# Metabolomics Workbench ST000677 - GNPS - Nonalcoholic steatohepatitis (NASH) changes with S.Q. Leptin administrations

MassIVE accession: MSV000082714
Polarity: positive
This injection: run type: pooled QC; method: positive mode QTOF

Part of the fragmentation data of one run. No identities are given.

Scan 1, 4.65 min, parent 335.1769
149.023: 12
213.157: 14
215.147: 8
223.042: 7
223.059: 10
243.171: 7
269.191: 12
271.205: 33
279.109: 18
335.175: 100

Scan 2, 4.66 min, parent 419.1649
57.072: 6
71.087: 13
85.102: 8
127.148: 11
149.023: 55
167.035: 4
275.166: 16
293.174: 10
363.107: 5
419.164: 100

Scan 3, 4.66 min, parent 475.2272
147.021: 6
361.103: 4
362.103: 4
363.107: 7
363.199: 3
417.154: 7
417.176: 3
418.164: 25
419.165: 100
475.226: 67

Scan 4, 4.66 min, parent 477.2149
213.164: 3
215.142: 7
223.052: 11
271.206: 13
279.116: 23
305.034: 11
335.178: 47
361.097: 35
417.160: 100
477.218: 7

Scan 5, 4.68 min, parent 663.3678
401.989: 4
453.143: 4
490.047: 6
509.183: 11
540.101: 4
556.123: 7
621.290: 4
622.294: 4
622.341: 10
663.369: 100

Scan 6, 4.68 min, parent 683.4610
455.130: 3
509.189: 2
510.192: 8
511.190: 14
566.249: 5
567.253: 13
621.312: 5
622.314: 20
623.319: 100
683.461: 25

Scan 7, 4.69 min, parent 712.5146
88.112: 61
89.114: 23
621.315: 65
623.331: 19
643.299: 23
644.291: 43
652.106: 15
668.435: 31
694.366: 47
712.507: 100

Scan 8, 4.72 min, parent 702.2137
223.063: 16
281.051: 20
297.083: 12
341.019: 30
355.071: 66
371.102: 67
429.090: 50
445.121: 46
667.175: 18
702.215: 100

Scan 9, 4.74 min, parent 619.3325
279.113: 100

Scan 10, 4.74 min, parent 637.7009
215.144: 2
223.052: 5
271.206: 5
279.115: 6
335.178: 9
397.060: 2
453.123: 10
509.186: 30
565.248: 31
621.309: 100

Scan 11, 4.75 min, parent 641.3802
336.181: 2
455.130: 3
456.131: 3
510.189: 3
511.192: 11
512.195: 15
567.255: 6
568.256: 16
623.317: 8
624.320: 100

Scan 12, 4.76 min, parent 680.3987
59.062: 21
223.051: 2
271.206: 3
279.113: 3
335.177: 5
453.119: 5
509.185: 23
565.247: 18
621.309: 100
622.307: 11

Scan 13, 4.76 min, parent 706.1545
343.020: 55
357.066: 98
359.068: 66
373.097: 100
431.092: 67
432.087: 53
433.078: 54
447.118: 67
449.116: 63
671.174: 52

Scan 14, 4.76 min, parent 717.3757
97.077: 36
184.072: 30
519.493: 6
537.501: 11
621.291: 6
622.325: 7
643.300: 5
659.262: 4
699.560: 15
717.382: 100

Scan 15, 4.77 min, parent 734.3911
114.089: 3
184.069: 2
335.178: 2
433.154: 2
509.180: 4
565.227: 1
565.245: 2
621.306: 100
717.481: 2
734.391: 69

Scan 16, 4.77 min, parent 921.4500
301.138: 18
643.290: 100
861.283: 1
921.441: 75

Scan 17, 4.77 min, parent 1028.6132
335.175: 1
391.285: 3
509.183: 4
565.246: 8
621.309: 100
638.334: 40
1028.613: 16

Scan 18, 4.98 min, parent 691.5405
184.073: 8
301.141: 28
413.266: 100
691.539: 35

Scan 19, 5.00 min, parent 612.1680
165.091: 7
266.997: 11
281.050: 69
297.084: 19
355.070: 67
371.100: 30
431.395: 14
595.115: 8
595.154: 27
612.165: 100

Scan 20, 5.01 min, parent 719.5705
184.072: 25
301.138: 9
441.292: 24
465.344: 14
558.155: 2
616.169: 2
617.168: 2
617.183: 6
701.564: 2
719.568: 100

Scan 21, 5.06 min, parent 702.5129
184.072: 16
223.064: 3
281.050: 2
341.022: 3
355.071: 8
371.099: 8
429.087: 4
445.120: 5
667.186: 4
702.508: 100

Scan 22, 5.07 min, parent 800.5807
179.107: 2
184.072: 12
185.075: 1
219.176: 3
391.288: 1
392.285: 2
393.283: 1
688.396: 2
782.568: 48
800.573: 100

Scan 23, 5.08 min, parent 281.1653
121.027: 5
122.031: 4
123.035: 4
149.023: 60
150.026: 92
151.028: 100
205.082: 3
206.089: 10
207.093: 23
281.164: 28

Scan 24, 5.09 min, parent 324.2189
86.100: 4
149.022: 52
205.091: 27
205.209: 3
231.156: 3
279.158: 55
279.180: 5
289.177: 3
305.900: 3
324.218: 100

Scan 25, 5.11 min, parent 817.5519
163.112: 4
219.173: 9
470.225: 5
526.293: 3
576.276: 10
632.333: 18
688.399: 45
744.457: 16
800.518: 7
817.547: 100

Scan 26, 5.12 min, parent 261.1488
98.975: 100
99.979: 19
128.068: 12
140.001: 24
141.005: 26
158.995: 21
159.028: 12
160.038: 26
201.025: 17
220.092: 13

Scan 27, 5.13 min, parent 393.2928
71.087: 3
149.022: 58
150.026: 57
151.027: 33
167.033: 9
168.037: 7
169.039: 5
280.162: 6
281.164: 5
393.294: 100

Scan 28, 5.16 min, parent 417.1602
147.118: 4
223.054: 5
229.003: 5
305.036: 4
335.183: 10
348.240: 7
357.248: 18
357.755: 3
361.088: 4
417.158: 100

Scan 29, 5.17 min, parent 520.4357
88.113: 99
129.100: 15
184.064: 12
184.070: 5
185.150: 10
240.235: 3
503.289: 13
503.313: 74
503.350: 13
520.439: 100

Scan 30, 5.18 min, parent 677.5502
125.000: 1
184.073: 39
185.076: 14
186.077: 7
617.180: 1
659.541: 2
675.392: 1
677.551: 100

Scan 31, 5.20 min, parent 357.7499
162.946: 57
236.233: 14
256.959: 39
264.269: 17
340.353: 100
341.085: 31
341.102: 65
348.239: 61
348.750: 46
357.749: 79

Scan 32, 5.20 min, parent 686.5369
149.024: 19
167.035: 5
184.073: 29
205.085: 5
279.162: 19
391.285: 51
514.459: 15
638.448: 34
675.540: 100
686.527: 32

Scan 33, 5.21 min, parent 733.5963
184.074: 25
657.535: 1
675.544: 100
733.593: 20

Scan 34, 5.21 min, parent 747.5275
184.071: 3
564.478: 7
632.177: 1
688.462: 13
689.534: 1
697.511: 1
714.480: 2
715.492: 38
716.490: 1
747.534: 100

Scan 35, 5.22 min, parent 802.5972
184.073: 17
784.586: 100
802.594: 70

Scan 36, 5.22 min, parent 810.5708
184.073: 32
627.535: 2
725.569: 1
750.444: 2
750.496: 3
752.523: 100
792.586: 57
793.430: 1

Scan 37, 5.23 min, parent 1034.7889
413.264: 1
514.454: 5
638.452: 14
643.293: 2
644.276: 1
697.525: 100
698.508: 1
698.535: 2
1034.795: 64

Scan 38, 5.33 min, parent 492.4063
59.064: 8
102.128: 100
149.019: 5
279.157: 4
307.242: 7
369.001: 5
391.292: 12
421.868: 5
475.314: 4
492.408: 83

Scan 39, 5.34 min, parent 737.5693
184.073: 21
579.522: 1
579.550: 1
664.460: 1
678.496: 3
679.510: 30
723.547: 2
724.559: 1
725.548: 1
737.576: 100

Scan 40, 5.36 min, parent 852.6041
184.072: 25
575.503: 37
834.597: 100
835.537: 6
849.871: 1

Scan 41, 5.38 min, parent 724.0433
146.981: 2
500.485: 2
540.474: 77
541.476: 23
664.469: 100
665.473: 39
721.242: 3
724.042: 10

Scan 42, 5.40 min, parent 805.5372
184.073: 2
413.270: 3
415.273: 3
540.469: 6
540.493: 2
664.472: 20
723.541: 83
787.613: 2
788.480: 2
805.544: 100

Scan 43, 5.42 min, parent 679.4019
59.062: 51
184.072: 100
185.076: 23
621.344: 49
662.465: 5

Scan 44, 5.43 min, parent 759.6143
184.073: 24
683.560: 1
701.559: 100

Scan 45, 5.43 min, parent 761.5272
184.072: 39
185.077: 11
540.476: 12
664.455: 11
702.561: 33
703.560: 100
723.539: 25
731.519: 12
743.542: 11
761.528: 38

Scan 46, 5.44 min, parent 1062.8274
184.078: 5
664.490: 6
699.543: 12
700.534: 5
701.560: 49
723.539: 68
724.542: 32
725.580: 7
1004.651: 4
1062.814: 100

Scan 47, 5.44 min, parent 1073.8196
453.310: 2
453.334: 1
540.469: 6
664.463: 13
665.471: 2
675.418: 3
723.543: 100
724.525: 2
724.562: 2
1073.814: 75

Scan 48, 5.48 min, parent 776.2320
281.051: 21
297.082: 9
341.018: 18
355.070: 47
371.102: 54
429.089: 28
445.120: 33
503.108: 21
741.197: 23
776.233: 100

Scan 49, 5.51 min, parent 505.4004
59.062: 58
117.036: 3
199.120: 3
219.180: 4
445.132: 14
445.351: 3
470.359: 5
470.383: 11
488.413: 6
505.403: 100

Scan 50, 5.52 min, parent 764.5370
184.074: 8
413.266: 5
540.478: 6
575.497: 17
579.527: 27
706.526: 24
711.520: 5
729.526: 7
747.522: 8
764.538: 100

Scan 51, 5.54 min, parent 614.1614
281.049: 40
282.052: 22
283.043: 29
297.084: 20
299.080: 16
355.069: 24
356.075: 17
357.069: 53
597.132: 28
614.164: 100

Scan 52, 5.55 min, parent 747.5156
184.073: 21
301.140: 9
469.336: 3
469.360: 3
689.560: 100
711.524: 1
747.510: 6

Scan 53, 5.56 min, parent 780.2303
184.073: 24
283.049: 4
357.069: 11
371.100: 5
372.101: 5
373.101: 11
431.087: 5
447.120: 6
745.194: 14
780.231: 100

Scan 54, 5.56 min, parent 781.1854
184.073: 19
185.076: 2
357.069: 2
358.069: 2
372.106: 1
373.098: 2
374.099: 2
448.119: 2
746.188: 3
781.194: 100

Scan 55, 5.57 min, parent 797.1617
613.479: 41
613.517: 7
614.489: 22
712.546: 20
737.460: 17
737.488: 19
738.470: 28
738.494: 9
778.577: 7
797.161: 100

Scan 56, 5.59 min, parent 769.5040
184.074: 30
310.321: 8
528.476: 14
586.530: 11
652.469: 37
710.519: 6
711.537: 100
712.543: 17
712.569: 12
751.572: 6

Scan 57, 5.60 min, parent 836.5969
165.091: 5
184.072: 14
429.376: 7
651.517: 2
653.449: 2
776.515: 4
777.465: 3
778.536: 100
818.599: 13
836.594: 77

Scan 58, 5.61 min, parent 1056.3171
528.489: 5
652.459: 18
652.486: 12
653.468: 9
653.486: 5
711.540: 100
712.546: 70
802.555: 5
1056.315: 79

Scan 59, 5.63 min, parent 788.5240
184.072: 15
605.459: 10
729.455: 12
730.540: 93
770.591: 3
788.526: 100

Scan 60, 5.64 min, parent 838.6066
184.073: 10
578.527: 3
780.553: 100
820.611: 5
838.603: 50

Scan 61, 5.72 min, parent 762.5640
184.072: 12
185.075: 1
621.487: 11
704.522: 4
744.623: 1
762.561: 100

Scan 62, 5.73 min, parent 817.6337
179.105: 5
184.073: 11
219.173: 23
364.188: 3
688.398: 7
730.538: 100
744.458: 11
759.578: 7
800.518: 4
817.628: 6

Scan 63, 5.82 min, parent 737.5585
554.490: 11
678.478: 24
735.198: 1
737.556: 100

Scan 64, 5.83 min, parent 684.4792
119.086: 18
429.083: 3
533.376: 5
547.370: 3
624.295: 4
638.157: 4
643.287: 9
643.310: 4
667.456: 100
684.487: 74

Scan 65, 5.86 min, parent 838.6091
184.072: 10
780.554: 100
820.625: 1
838.609: 28

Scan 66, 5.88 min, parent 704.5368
86.097: 3
104.107: 1
124.999: 7
166.061: 1
184.073: 100
185.075: 46
503.499: 1
627.494: 1
686.568: 17
702.334: 8

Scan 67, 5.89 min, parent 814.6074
184.073: 11
631.470: 1
755.468: 1
756.555: 100
814.607: 26

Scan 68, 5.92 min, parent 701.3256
184.073: 100
683.559: 5

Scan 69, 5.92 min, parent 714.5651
184.073: 29
502.496: 1
520.526: 1
542.488: 16
573.487: 41
666.480: 29
685.539: 2
703.575: 100
704.571: 3
704.593: 3

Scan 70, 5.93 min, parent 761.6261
184.072: 21
685.557: 1
703.575: 100
761.619: 18

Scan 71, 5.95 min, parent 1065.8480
184.075: 10
542.475: 2
666.481: 7
703.578: 100
703.666: 2
704.565: 7
725.556: 48
726.566: 2
1065.845: 30

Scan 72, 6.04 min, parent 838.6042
184.072: 11
653.552: 2
780.556: 100
820.621: 3
838.605: 41

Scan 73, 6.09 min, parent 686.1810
223.063: 14
266.998: 7
281.051: 28
297.084: 12
355.070: 82
371.101: 54
373.079: 6
429.089: 13
669.158: 5
686.184: 100

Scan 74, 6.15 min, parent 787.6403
184.073: 31
185.075: 3
186.080: 1
711.559: 1
727.572: 6
728.462: 2
729.590: 100

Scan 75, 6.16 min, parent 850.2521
281.051: 14
341.019: 14
355.071: 55
371.102: 48
429.090: 24
445.121: 30
503.107: 10
519.139: 6
815.217: 26
850.253: 100

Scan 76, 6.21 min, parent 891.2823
806.576: 6
806.596: 5
807.543: 5
807.589: 9
808.569: 10
820.570: 4
832.557: 6
832.579: 10
833.580: 15
891.280: 100

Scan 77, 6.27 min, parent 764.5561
184.073: 11
579.534: 36
623.503: 100

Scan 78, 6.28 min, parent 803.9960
146.982: 4
184.072: 32
185.079: 3
599.497: 6
621.483: 80
745.476: 100
758.581: 5
782.568: 30
783.571: 29
784.576: 9

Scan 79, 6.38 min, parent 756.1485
125.006: 2
184.073: 100
185.081: 3
753.145: 5

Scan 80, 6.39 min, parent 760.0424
86.098: 4
125.000: 9
166.063: 2
184.073: 100
185.076: 32
186.077: 1
496.337: 1
497.342: 2
576.505: 1
757.150: 5

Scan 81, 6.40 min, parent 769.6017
184.073: 7
579.532: 12
580.537: 100
597.481: 3
721.478: 4
752.549: 8
758.568: 26
759.572: 2

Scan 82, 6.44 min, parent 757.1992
86.099: 2
124.999: 2
184.073: 100
185.078: 7
576.512: 2
732.548: 2
754.508: 3
754.537: 3
755.514: 5
755.548: 4

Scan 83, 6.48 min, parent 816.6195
184.073: 15
675.536: 1
758.570: 100

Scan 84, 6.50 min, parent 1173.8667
758.573: 55
780.556: 100
781.557: 32
782.576: 22
783.585: 21
784.579: 47
804.537: 25
805.534: 22
806.571: 41
807.575: 22

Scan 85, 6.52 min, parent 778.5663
184.073: 11
524.316: 1
579.535: 25
637.519: 25
778.567: 100

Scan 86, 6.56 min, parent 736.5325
184.076: 5
186.080: 2
350.249: 3
359.259: 11
361.273: 10
376.266: 5
378.274: 7
387.298: 5
595.504: 6
736.542: 100

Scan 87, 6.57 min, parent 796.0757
184.074: 100
601.523: 4
623.505: 9
624.496: 4
747.495: 10
748.509: 4
784.578: 82
785.590: 51
794.045: 4
796.075: 11

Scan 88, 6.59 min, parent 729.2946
124.997: 2
184.072: 100

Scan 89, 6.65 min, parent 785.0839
86.097: 2
125.000: 5
184.073: 100
185.075: 4
496.339: 1
782.078: 3
783.081: 2

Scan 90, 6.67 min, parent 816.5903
184.073: 16
757.511: 1
758.569: 21
816.590: 100

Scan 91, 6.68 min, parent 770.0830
124.999: 3
184.073: 100
185.076: 17
186.077: 4
628.534: 7
754.595: 4

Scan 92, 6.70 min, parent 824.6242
184.072: 32
185.076: 4
186.077: 2
764.498: 1
765.465: 2
766.570: 100
810.625: 2

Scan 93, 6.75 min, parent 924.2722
281.051: 6
341.018: 8
355.070: 25
371.102: 26
429.089: 21
445.120: 16
503.109: 4
519.141: 4
889.232: 15
924.270: 100

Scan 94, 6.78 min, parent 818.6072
184.073: 19
760.584: 39
815.996: 1
818.606: 100

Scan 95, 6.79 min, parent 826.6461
184.072: 15
628.608: 2
766.606: 1
768.587: 100

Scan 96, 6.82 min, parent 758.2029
125.000: 2
184.073: 100
185.076: 4
739.617: 2

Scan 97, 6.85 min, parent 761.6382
86.097: 4
125.000: 9
184.073: 100
184.856: 3
184.961: 6
185.075: 40
496.338: 4
497.343: 5
578.523: 3
759.163: 20

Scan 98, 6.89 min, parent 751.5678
361.273: 93
362.277: 100
387.289: 10
388.293: 13
390.276: 72
391.279: 63
485.283: 10
609.521: 7
610.526: 81
733.538: 11

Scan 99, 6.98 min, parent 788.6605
125.000: 6
184.073: 100
185.076: 55
186.078: 29
786.094: 14

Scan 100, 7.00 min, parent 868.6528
184.073: 10
810.602: 100
868.648: 25
